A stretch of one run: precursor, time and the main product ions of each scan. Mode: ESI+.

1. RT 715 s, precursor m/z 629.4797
365.235,100
347.224,87
136.923,41
612.491,30
348.228,28
335.218,26
523.287,23
366.241,22
337.204,22
339.217,22

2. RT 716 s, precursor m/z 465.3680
465.368,100
339.221,20
321.208,17
381.267,16
337.201,13
445.381,13
371.220,12
224.102,11
357.239,11
336.178,10

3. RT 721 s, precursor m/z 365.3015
339.221,100
321.208,53
322.211,40
340.225,38
149.021,32
365.306,23
319.196,21
337.206,15
271.236,14
191.080,14

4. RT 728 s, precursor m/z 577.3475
577.347,100
561.394,10
257.079,10
371.254,10
97.064,9
359.243,9
133.064,9
184.071,9
523.242,9
560.319,9

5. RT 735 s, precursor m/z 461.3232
461.322,100
185.119,15
157.096,13
159.104,12
189.093,10
209.081,10
165.090,9
276.122,8
199.158,8
322.265,8

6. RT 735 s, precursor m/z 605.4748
605.474,100
307.224,23
245.225,20
321.242,14
603.469,11
184.074,11
176.115,10
104.107,10
97.103,10
165.092,10

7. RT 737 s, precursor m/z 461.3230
461.322,100
185.117,16
121.102,16
319.189,15
337.277,14
167.109,13
95.084,13
314.227,12
359.253,12
195.092,10

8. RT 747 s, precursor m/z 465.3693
465.367,100
463.349,20
337.164,19
320.209,15
175.038,14
437.260,13
126.029,13
228.024,13
198.031,12
225.047,12

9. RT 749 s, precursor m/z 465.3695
465.368,100
463.349,14
462.771,13
165.109,10
231.130,10
423.729,9
174.946,9
425.324,9
109.100,9
242.151,8

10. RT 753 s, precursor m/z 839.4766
184.074,100
839.480,38
577.513,11
836.592,8
185.071,6
835.587,5
821.553,5
451.271,5
836.635,5
217.192,5

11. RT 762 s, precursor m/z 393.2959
393.295,100
281.173,22
149.022,17
184.076,12
371.258,12
159.112,11
174.932,11
166.993,11
260.116,10
287.976,10

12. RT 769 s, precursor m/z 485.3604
485.358,100
483.355,6
136.934,4
314.276,4
483.400,4
272.200,4
326.289,4
229.156,4
470.349,4
208.132,4

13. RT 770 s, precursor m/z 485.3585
485.359,100
137.135,7
483.350,7
284.290,7
328.223,6
202.118,6
311.309,6
124.110,6
250.018,6
162.092,5

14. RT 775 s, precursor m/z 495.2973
495.300,100
201.112,9
370.963,6
261.093,6
244.296,6
165.132,6
185.082,6
452.304,6
242.253,6
234.078,5

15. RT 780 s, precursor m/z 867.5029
867.505,100
184.073,20
779.446,6
185.071,6
766.442,5
581.322,4
669.347,4
493.275,4
309.168,4
595.351,3

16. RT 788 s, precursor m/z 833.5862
184.073,100
185.076,11
830.558,8
647.489,7
833.584,7
146.981,6
646.485,6
771.484,5
831.562,5
770.471,4

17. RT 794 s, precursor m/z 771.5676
184.073,100
385.275,11
185.077,10
390.275,5
727.465,4
771.568,4
768.566,3
164.005,3
292.296,3
125.000,3

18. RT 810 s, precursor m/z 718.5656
184.074,100
577.517,17
578.519,10
185.074,7
718.574,7
579.516,5
124.998,2
339.291,2
95.086,2
576.496,2

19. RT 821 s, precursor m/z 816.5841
184.073,100
757.511,36
816.584,20
146.982,15
758.519,15
185.076,9
755.494,7
633.520,7
634.522,7
612.537,6

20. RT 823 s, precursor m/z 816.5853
184.073,100
757.516,39
816.586,26
146.980,20
758.516,16
755.493,14
633.518,13
185.077,12
814.573,10
634.518,9

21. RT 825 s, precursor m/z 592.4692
592.470,100
576.440,54
590.470,37
577.451,23
575.430,15
202.122,15
548.406,14
280.263,10
340.293,10
574.436,8

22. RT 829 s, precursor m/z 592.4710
592.469,100
576.441,39
590.459,27
577.438,20
202.119,12
589.395,8
262.247,7
295.114,7
578.474,6
376.260,6

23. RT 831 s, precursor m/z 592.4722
592.471,100
576.438,74
590.470,46
577.438,19
202.124,12
217.142,12
262.256,11
590.417,11
578.446,10
589.464,10

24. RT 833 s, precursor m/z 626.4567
216.139,100
201.114,45
217.142,37
310.140,19
626.458,17
202.120,16
204.140,14
351.966,10
610.427,10
624.032,10

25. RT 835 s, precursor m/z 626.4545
216.137,100
201.115,39
217.144,32
626.457,23
151.074,14
623.031,9
624.048,8
310.139,8
202.121,8
576.445,7

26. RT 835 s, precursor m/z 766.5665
184.073,100
185.077,12
766.569,11
764.846,11
707.495,7
186.078,5
146.981,5
627.525,5
708.500,5
764.556,4

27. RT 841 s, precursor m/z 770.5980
184.072,100
185.077,14
770.599,10
767.573,5
709.479,5
629.542,5
133.082,5
533.338,4
628.526,4
115.075,4

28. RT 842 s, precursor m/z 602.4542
602.454,100
323.153,18
308.131,17
446.269,17
322.143,15
599.508,14
516.346,13
544.381,12
475.306,11
588.429,8

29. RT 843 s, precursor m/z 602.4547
602.457,100
321.136,21
600.505,21
587.426,19
278.153,16
447.266,15
390.205,13
599.501,13
446.270,12
338.178,12

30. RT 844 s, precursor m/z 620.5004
620.503,100
540.006,46
604.471,33
477.988,26
605.473,23
618.492,22
393.971,17
558.012,17
455.985,15
413.983,13

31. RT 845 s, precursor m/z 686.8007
686.795,100
464.961,36
166.125,29
438.793,29
496.322,29
528.330,29
439.291,28
244.212,27
488.652,26
144.077,25

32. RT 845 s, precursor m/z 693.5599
693.568,100
218.150,23
402.753,20
273.180,17
460.794,17
517.354,17
409.280,17
374.229,16
547.864,16
302.211,15

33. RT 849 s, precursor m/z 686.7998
686.804,100
537.392,16
157.121,14
460.304,13
503.332,13
363.192,13
477.303,13
528.271,13
460.812,12
205.120,12

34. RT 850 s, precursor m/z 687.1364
687.133,100
339.294,18
650.430,15
157.106,13
113.132,13
230.094,13
315.845,13
388.240,13
507.950,13
135.122,12

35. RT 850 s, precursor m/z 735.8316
184.073,100
735.831,51
185.079,17
467.298,11
733.554,11
732.554,10
114.862,9
301.171,8
577.345,8
718.829,8

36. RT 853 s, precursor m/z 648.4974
630.489,100
648.488,45
349.166,40
364.184,36
631.492,36
632.497,35
202.118,25
615.446,24
615.474,24
308.122,24

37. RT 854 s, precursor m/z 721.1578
721.151,100
184.077,42
467.784,19
133.093,18
402.745,14
432.263,14
584.391,14
417.251,14
204.035,13
463.340,13

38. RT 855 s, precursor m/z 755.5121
755.514,100
184.073,86
135.115,16
115.078,15
461.662,14
555.374,14
233.186,14
752.488,13
143.087,13
551.512,13

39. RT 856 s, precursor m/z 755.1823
755.181,100
184.073,55
751.730,17
357.231,12
583.410,12
371.235,11
221.232,11
715.013,11
753.619,11
243.152,11

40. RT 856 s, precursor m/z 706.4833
706.479,100
704.210,28
639.502,26
447.290,18
640.484,17
703.947,16
413.747,14
184.067,13
349.212,10
342.719,10

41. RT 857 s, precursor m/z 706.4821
706.480,100
640.498,21
703.464,17
703.718,10
703.969,10
525.350,9
701.524,8
197.124,8
371.254,8
505.346,7

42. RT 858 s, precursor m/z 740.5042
740.494,100
184.070,30
716.537,20
556.355,17
331.201,16
419.181,16
111.119,16
738.450,16
612.427,15
372.743,15

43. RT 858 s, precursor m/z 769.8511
769.850,100
184.073,79
175.135,43
409.764,36
643.407,28
453.285,27
765.764,27
540.666,27
627.530,27
445.270,26

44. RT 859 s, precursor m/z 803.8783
803.877,100
802.287,13
639.519,13
621.495,12
381.221,11
184.071,10
765.489,9
146.982,9
380.251,9
466.795,9

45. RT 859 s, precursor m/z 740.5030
740.507,100
184.071,46
505.335,23
737.248,21
738.243,20
454.786,19
641.079,18
108.086,18
273.150,17
715.445,17

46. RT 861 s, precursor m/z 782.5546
184.072,100
146.983,19
779.539,14
615.483,11
417.262,9
475.811,9
780.512,9
584.372,9
208.138,9
723.474,8

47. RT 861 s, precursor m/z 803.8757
803.872,100
233.173,22
146.982,20
157.098,16
158.091,16
563.367,16
800.150,14
494.216,14
504.324,13
108.086,13

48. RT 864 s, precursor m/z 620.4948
540.005,100
620.503,80
604.467,47
477.983,47
558.013,45
202.121,27
393.964,27
248.912,26
475.992,26
618.491,25

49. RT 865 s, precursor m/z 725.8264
725.828,100
133.109,13
582.117,13
621.463,12
330.212,11
504.810,11
468.271,10
157.103,10
541.327,10
121.097,10

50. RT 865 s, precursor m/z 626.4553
232.132,100
204.099,21
610.422,20
626.454,17
233.135,12
611.424,11
623.029,9
612.430,7
218.129,5
205.124,5

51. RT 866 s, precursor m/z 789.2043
184.075,100
789.201,28
125.000,17
185.074,14
786.594,11
672.418,8
267.838,8
677.454,8
209.167,7
529.997,7

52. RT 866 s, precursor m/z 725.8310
725.826,100
496.829,15
247.827,10
702.457,9
525.851,9
623.389,9
108.079,9
302.204,9
186.116,8
175.130,8

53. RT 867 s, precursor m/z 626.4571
232.133,100
623.035,36
233.134,34
610.423,29
204.101,27
626.457,20
611.428,16
624.029,15
457.001,9
541.004,9

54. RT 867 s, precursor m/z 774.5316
774.523,100
237.148,14
195.112,12
184.081,10
335.190,10
410.269,10
496.382,10
512.329,10
540.371,9
695.003,9

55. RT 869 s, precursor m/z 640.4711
232.132,100
204.103,22
624.435,17
233.136,12
625.446,8
205.104,6
469.280,6
627.429,5
285.049,5
443.944,5

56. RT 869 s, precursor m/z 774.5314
774.529,100
759.028,16
343.205,13
184.074,13
482.329,13
499.802,12
258.248,12
363.230,12
391.900,12
505.330,12

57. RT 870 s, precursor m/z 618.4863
618.488,100
216.139,66
202.122,48
540.005,41
217.143,39
602.456,32
201.115,24
603.451,24
558.028,20
477.987,20

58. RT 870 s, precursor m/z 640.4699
232.133,100
624.442,40
233.135,33
204.100,30
625.448,16
640.479,13
165.093,11
205.105,10
217.099,8
356.130,7

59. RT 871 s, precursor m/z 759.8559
184.072,100
759.848,79
117.091,13
475.053,9
457.226,8
496.323,8
314.693,8
482.810,8
734.559,7
375.184,7

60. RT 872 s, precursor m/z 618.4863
618.487,100
602.453,41
216.139,27
540.008,22
604.471,15
616.474,14
217.144,13
603.469,13
477.995,12
393.966,12

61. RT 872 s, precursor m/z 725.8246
725.827,100
496.843,6
650.400,5
621.422,5
293.171,4
499.312,4
332.168,4
526.347,4
669.320,4
679.456,4

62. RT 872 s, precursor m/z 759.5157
759.519,100
184.073,97
525.343,19
756.179,16
185.076,15
755.189,13
161.121,13
538.350,13
215.159,12
510.312,12

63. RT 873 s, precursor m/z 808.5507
808.552,100
184.072,28
641.500,11
183.010,10
803.960,9
482.858,9
646.407,9
210.121,8
802.461,8
489.722,8

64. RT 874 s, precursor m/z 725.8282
725.828,100
467.310,9
117.092,8
496.338,7
563.386,6
723.051,5
519.988,5
448.296,5
390.254,5
204.118,5

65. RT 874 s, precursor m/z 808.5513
808.555,100
184.073,34
146.978,15
749.493,14
257.842,13
438.297,13
467.333,13
765.737,12
801.699,12
305.153,12

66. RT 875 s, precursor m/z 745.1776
745.173,100
743.009,18
743.503,17
742.854,15
177.116,14
175.130,12
743.281,12
389.253,12
184.072,12
550.372,12

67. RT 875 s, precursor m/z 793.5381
793.538,100
184.075,13
489.806,10
791.666,10
499.651,10
612.024,10
791.522,9
512.342,9
576.877,9
302.215,9

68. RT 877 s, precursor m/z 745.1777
745.176,100
743.498,15
185.073,10
621.406,10
268.173,9
505.346,9
496.324,9
741.507,8
157.105,8
725.815,8

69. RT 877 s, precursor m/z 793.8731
793.872,100
791.790,15
438.781,11
761.080,10
791.739,10
405.242,10
780.507,9
221.117,9
735.159,9
790.877,9

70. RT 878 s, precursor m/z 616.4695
616.471,100
217.149,62
202.125,61
602.462,59
603.451,59
201.114,58
216.138,53
337.168,50
405.225,50
460.282,44

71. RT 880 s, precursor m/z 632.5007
216.137,100
632.499,68
217.142,58
202.121,45
201.114,35
415.348,26
630.489,25
151.077,15
616.471,15
204.134,14

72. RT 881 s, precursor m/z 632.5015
632.499,100
216.139,94
217.144,58
151.076,56
202.127,36
201.113,31
617.465,26
415.370,21
416.352,19
203.123,16

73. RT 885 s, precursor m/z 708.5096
551.327,100
607.389,99
495.264,79
663.451,68
608.391,44
496.266,39
664.456,37
552.330,34
439.199,24
609.394,17

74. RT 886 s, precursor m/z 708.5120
551.327,100
663.452,92
607.391,88
495.268,83
608.392,43
552.331,34
664.461,32
496.268,26
439.202,17
553.338,13

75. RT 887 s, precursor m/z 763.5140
101.071,100
184.074,98
761.794,68
760.520,58
760.199,52
761.169,51
737.512,49
759.538,47
155.073,43
761.755,43

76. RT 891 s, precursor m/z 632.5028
632.503,100
616.470,23
202.123,15
617.474,15
151.075,11
366.211,8
205.122,8
216.131,7
353.202,6
615.480,6

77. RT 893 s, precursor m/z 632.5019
632.502,100
616.469,26
202.122,16
617.468,10
151.075,10
366.209,5
349.176,5
588.434,4
338.173,4
306.147,4

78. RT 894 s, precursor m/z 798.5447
798.544,100
744.842,19
745.172,11
518.328,11
794.542,11
431.933,9
721.967,8
670.469,8
795.048,8
380.258,7

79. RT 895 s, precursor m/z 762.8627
184.073,100
760.541,71
101.070,69
117.089,66
759.848,65
496.320,46
313.195,43
554.356,42
497.322,39
760.169,39

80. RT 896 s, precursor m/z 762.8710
184.072,100
380.235,85
759.847,84
525.857,78
467.311,72
371.244,66
759.518,64
760.181,60
438.289,60
554.363,55

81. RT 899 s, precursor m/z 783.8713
783.866,100
764.197,35
764.539,17
146.980,17
764.502,17
184.072,14
526.343,10
643.544,10
543.660,10
759.828,9

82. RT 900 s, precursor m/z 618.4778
618.485,100
539.994,98
603.467,58
217.143,57
615.648,54
558.022,51
232.134,49
540.995,42
525.357,41
289.146,40

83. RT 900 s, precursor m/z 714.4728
714.483,100
711.235,21
461.316,18
583.108,16
685.455,15
711.723,15
439.306,15
201.123,14
613.432,14
702.431,14

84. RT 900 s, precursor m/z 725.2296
685.439,100
725.233,69
686.452,42
713.440,19
722.243,19
721.741,19
179.111,18
351.212,18
584.868,17
499.984,16

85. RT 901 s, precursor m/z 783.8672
783.870,100
764.199,25
184.069,16
228.825,16
680.460,16
267.831,13
447.288,12
772.000,12
313.190,12
736.489,12

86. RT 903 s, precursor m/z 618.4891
393.971,100
540.004,86
618.494,78
618.485,73
456.000,71
477.985,58
615.590,56
202.122,46
418.974,44
189.121,43

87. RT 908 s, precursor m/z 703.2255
703.217,100
115.969,23
685.450,16
700.222,16
699.972,16
381.245,15
601.371,15
700.144,14
619.218,14
699.727,13

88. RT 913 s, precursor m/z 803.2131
803.218,100
783.869,33
783.803,16
703.248,15
784.194,14
524.358,14
157.114,14
783.612,14
799.564,14
778.855,13

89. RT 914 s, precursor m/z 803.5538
803.543,100
784.530,24
783.531,21
295.212,20
228.145,20
271.147,18
765.258,18
667.000,17
761.727,16
751.141,16

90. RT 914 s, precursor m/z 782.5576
184.073,100
737.102,50
703.708,46
555.358,44
380.755,43
247.824,43
777.514,41
780.000,41
175.126,40
438.797,40

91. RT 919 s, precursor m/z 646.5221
232.134,100
631.497,19
204.101,19
630.484,16
646.513,15
233.138,10
411.359,9
101.058,9
454.970,9
644.607,9

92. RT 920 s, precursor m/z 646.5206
232.133,100
233.137,26
630.495,17
204.101,17
644.691,16
644.434,13
429.377,10
646.521,10
631.494,9
644.940,9

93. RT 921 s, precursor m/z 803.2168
803.212,100
525.338,10
799.215,10
706.392,9
764.377,9
762.755,8
774.734,8
380.771,8
650.679,8
641.933,8

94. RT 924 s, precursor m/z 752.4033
709.376,100
710.385,50
711.377,48
712.377,21
713.373,8
135.009,6
711.479,6
532.677,5
592.072,5
403.209,5

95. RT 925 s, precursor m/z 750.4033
709.380,100
710.388,42
711.388,30
712.377,16
710.452,7
713.381,6
730.504,6
345.222,6
692.446,5
706.938,5

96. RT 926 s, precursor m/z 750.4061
709.377,100
711.375,55
710.383,41
712.377,28
746.986,10
349.205,9
159.068,9
693.372,9
198.014,8
747.764,8

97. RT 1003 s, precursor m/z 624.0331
622.029,100
540.006,12
477.988,4
558.018,4
393.972,4
624.033,4
475.994,4
541.011,3
455.985,2
331.955,2

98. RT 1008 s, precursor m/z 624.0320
622.028,100
540.005,14
477.986,6
475.994,5
558.016,4
624.029,4
393.969,3
455.987,3
541.006,3
331.957,3

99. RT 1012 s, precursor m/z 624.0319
622.029,100
540.006,15
477.988,4
393.968,3
558.017,3
475.992,3
455.985,3
624.034,3
413.978,2
351.960,2

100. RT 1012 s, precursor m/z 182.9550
97.969,100
113.962,32
101.949,26
141.957,26
100.933,25
116.974,18
98.957,17
98.971,16
131.971,14
118.943,13

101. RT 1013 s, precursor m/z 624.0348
622.029,100
540.007,15
558.016,6
477.987,5
475.992,5
393.967,4
455.986,3
541.014,3
624.033,3
331.957,3

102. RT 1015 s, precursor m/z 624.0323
622.029,100
540.004,11
558.016,7
477.987,5
393.968,4
624.033,3
475.993,3
455.987,3
415.972,2
331.950,2

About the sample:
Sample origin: Mus musculus
Acquired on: maXis
Preparation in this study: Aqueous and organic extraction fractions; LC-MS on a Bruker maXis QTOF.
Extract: aqueous
Data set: Mouse dataset
